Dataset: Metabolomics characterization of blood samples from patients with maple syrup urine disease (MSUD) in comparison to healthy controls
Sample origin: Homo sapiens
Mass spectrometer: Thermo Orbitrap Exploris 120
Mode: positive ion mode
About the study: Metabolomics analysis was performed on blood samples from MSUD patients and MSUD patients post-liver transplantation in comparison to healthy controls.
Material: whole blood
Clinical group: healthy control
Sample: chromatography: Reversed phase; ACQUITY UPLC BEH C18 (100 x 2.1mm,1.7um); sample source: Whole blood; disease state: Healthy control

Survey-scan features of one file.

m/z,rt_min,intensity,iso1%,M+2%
372.311,1.81,1.2e6,21,-
214.180,1.81,6.5e5,-,-
419.240,1.81,3.5e5,-,-
207.138,1.81,3.4e5,-,-
281.175,1.81,2.3e5,-,-
372.238,1.81,2.1e5,-,-
510.319,1.81,1.8e5,-,-
419.203,1.81,1.7e5,-,-
307.190,1.81,1.7e5,-,-
302.115,1.81,1.6e5,-,-
272.186,1.81,1.5e5,-,-
355.212,1.81,1.5e5,-,-
449.251,1.81,3.4e5,-,-
361.237,1.81,3.3e5,-,-
447.315,1.81,3.3e5,-,-
330.228,1.81,2.7e5,-,-
199.133,1.81,1.9e5,-,-
223.097,1.81,1.5e5,-,-
440.301,1.81,1.4e5,-,-
229.144,1.81,1.4e5,-,-
343.296,1.82,7.5e5,-,-
398.326,1.82,4.6e5,-,-
309.206,1.82,4.5e5,-,-
360.238,1.82,3.0e5,-,-
253.180,1.82,2.3e5,-,-
460.291,1.82,2.2e5,-,-
415.288,1.82,2.0e5,-,-
465.225,1.82,1.7e5,-,-
445.219,1.82,1.7e5,-,-
524.298,1.82,1.5e5,-,-
476.277,1.82,1.3e6,27,-
534.283,1.82,1.1e6,34,-
518.324,1.82,4.2e5,-,-
386.327,1.82,4.0e5,-,-
363.253,1.82,2.8e5,-,-
460.246,1.82,2.6e5,-,-
374.254,1.82,2.1e5,-,-
345.145,1.82,2.0e5,-,-
448.342,1.82,2.0e5,-,-
274.201,1.82,1.8e5,-,-
318.214,1.82,1.6e5,-,-
337.201,1.82,1.5e5,-,-
388.278,1.82,1.4e5,-,-
448.306,1.82,1.4e5,-,-
478.311,1.83,5.4e5,52,-
221.154,1.83,2.1e5,-,-
286.201,1.83,2.0e5,-,-
450.343,1.83,1.9e5,-,-
433.199,1.83,1.8e5,-,-
463.209,1.83,1.7e5,-,-
399.213,1.83,1.5e5,-,-
343.226,1.83,1.3e5,-,-
279.196,1.83,1.1e5,-,-
427.267,1.83,1.4e6,18,-
405.285,1.83,6.3e5,28,-
516.272,1.83,3.5e5,-,-
98.014,1.83,2.6e5,-,-
374.290,1.83,2.4e5,-,-
235.169,1.83,2.4e5,-,-
299.110,1.83,2.0e5,-,-
246.152,1.83,2.0e5,-,-
233.117,1.83,2.0e5,-,-
537.338,1.84,8.8e5,-,-
269.128,1.84,6.8e5,-,-
212.020,1.84,5.7e5,-,-
344.243,1.84,3.7e5,-,-
322.186,1.84,3.2e5,-,-
451.267,1.84,3.1e5,-,-
277.128,1.84,2.6e5,-,-
330.337,1.84,2.4e5,-,-
450.358,1.84,2.1e5,-,-
558.317,1.84,2.0e5,-,-
312.225,1.84,1.7e5,-,-
417.268,1.84,1.6e5,-,-
577.822,1.84,1.5e5,-,-
445.299,1.84,1.4e5,-,-
421.220,1.84,6.3e5,-,-
99.014,1.84,5.8e5,-,-
384.238,1.84,3.8e5,-,-
478.257,1.84,2.3e5,-,-
470.311,1.84,2.1e5,-,-
223.169,1.84,1.8e5,-,-
524.278,1.84,1.3e5,-,-
342.228,1.84,1.6e5,-,-
116.524,1.84,1.6e5,-,-
416.264,1.85,6.9e5,-,-
194.081,1.85,5.7e5,-,-
443.240,1.85,3.9e5,-,-
273.254,1.85,2.3e5,-,-
284.331,1.85,2.3e5,-,-
281.295,1.85,2.2e5,-,-
193.159,1.85,1.6e5,-,-
178.991,1.85,1.6e5,-,-
119.014,1.85,4.5e5,-,-
562.314,1.85,4.5e5,-,-
547.310,1.85,3.9e5,-,-
402.349,1.85,3.2e5,-,-
286.625,1.85,2.9e5,-,-
355.263,1.85,2.7e5,-,-
405.167,1.85,2.3e5,-,-
90.008,1.85,2.3e5,-,-
454.293,1.85,2.0e5,-,-
261.110,1.85,1.9e5,-,-
467.241,1.85,1.8e5,-,-
404.300,1.85,1.6e5,-,-
412.342,1.85,1.6e5,-,-
271.190,1.85,1.4e5,-,-
472.291,1.85,1.4e5,-,-
441.189,1.85,1.3e5,-,-
492.272,1.86,7.0e5,32,-
444.296,1.86,5.3e5,-,-
373.273,1.86,5.3e5,24,-
250.178,1.86,3.9e5,-,-
332.331,1.86,3.9e5,-,-
167.999,1.86,3.0e5,-,-
88.509,1.86,2.9e5,-,-
542.288,1.86,2.0e5,-,-
266.152,1.86,1.6e5,-,-
569.304,1.86,1.6e5,-,-
183.988,1.86,1.4e5,-,-
408.259,1.86,1.4e5,-,-
279.093,1.86,7.8e5,18,-
550.234,1.86,2.6e5,-,-
492.327,1.86,2.5e5,-,-
577.320,1.86,2.2e5,-,-
398.254,1.86,2.2e5,-,-
864.560,1.86,2.0e5,-,-
294.623,1.86,1.6e5,-,-
472.327,1.86,1.6e5,-,-
500.277,1.87,1.1e6,28,-
293.211,1.87,8.4e5,-,-
496.340,1.87,7.8e5,31,-
568.315,1.87,7.7e5,-,-
99.014,1.87,6.2e5,-,-
358.368,1.87,2.9e5,-,-
547.811,1.87,2.6e5,-,-
94.045,1.87,2.4e5,-,-
112.520,1.87,2.3e5,-,-
329.211,1.87,2.1e5,-,-
482.360,1.87,2.0e5,-,-
424.269,1.87,1.9e5,-,-
314.233,1.87,1.8e5,-,-
578.328,1.87,1.7e5,-,-
339.217,1.87,1.5e5,-,-
369.263,1.87,1.5e5,-,-
200.972,1.87,1.4e5,-,-
461.251,1.87,1.1e5,-,-
405.225,1.87,1.5e6,27,-
428.301,1.87,1.4e6,-,-
421.199,1.87,1.3e6,24,-
538.351,1.87,1.2e6,29,-
518.288,1.87,5.0e5,-,-
195.993,1.87,4.4e5,-,-
432.311,1.87,3.3e5,-,-
221.117,1.87,2.7e5,-,-
211.169,1.87,2.5e5,-,-
409.258,1.87,2.5e5,-,-
213.600,1.87,2.5e5,-,-
329.232,1.87,2.2e5,-,-
126.972,1.87,2.0e5,-,-
548.299,1.87,1.9e5,-,-
414.249,1.87,1.9e5,-,-
576.312,1.87,1.8e5,-,-
539.294,1.87,1.7e5,-,-
192.138,1.87,1.7e5,-,-
217.122,1.87,1.4e5,-,-
411.274,1.87,1.3e5,-,-
478.293,1.88,8.1e5,33,-
450.321,1.88,6.7e5,31,-
414.358,1.88,5.8e5,-,-
430.380,1.88,4.3e5,-,-
452.374,1.88,3.9e5,-,-
430.389,1.88,2.3e5,-,-
563.318,1.88,1.7e5,-,-
406.258,1.88,1.5e5,-,-
314.241,1.88,1.4e5,-,-
526.314,1.88,4.2e5,-,-
332.251,1.88,3.9e5,-,-
429.225,1.88,1.8e5,-,-
355.248,1.88,1.3e5,-,-
577.300,1.88,1.2e5,-,-
402.285,1.88,1.0e6,-,-
454.389,1.88,5.0e5,-,-
362.290,1.88,4.5e5,-,-
279.232,1.88,4.5e5,-,-
376.306,1.88,2.2e5,-,-
378.241,1.88,2.1e5,-,-
367.188,1.88,2.1e5,-,-
390.322,1.88,2.0e5,-,-
527.295,1.88,1.9e5,-,-
385.168,1.88,1.7e5,-,-
283.190,1.88,1.6e5,-,-
560.334,1.89,3.8e5,-,-
309.242,1.89,3.2e5,-,-
299.201,1.89,2.8e5,-,-
90.008,1.89,2.4e5,-,-
457.234,1.89,2.2e5,-,-
519.291,1.89,1.9e5,-,-
353.230,1.89,1.5e6,20,-
367.248,1.89,8.0e5,-,-
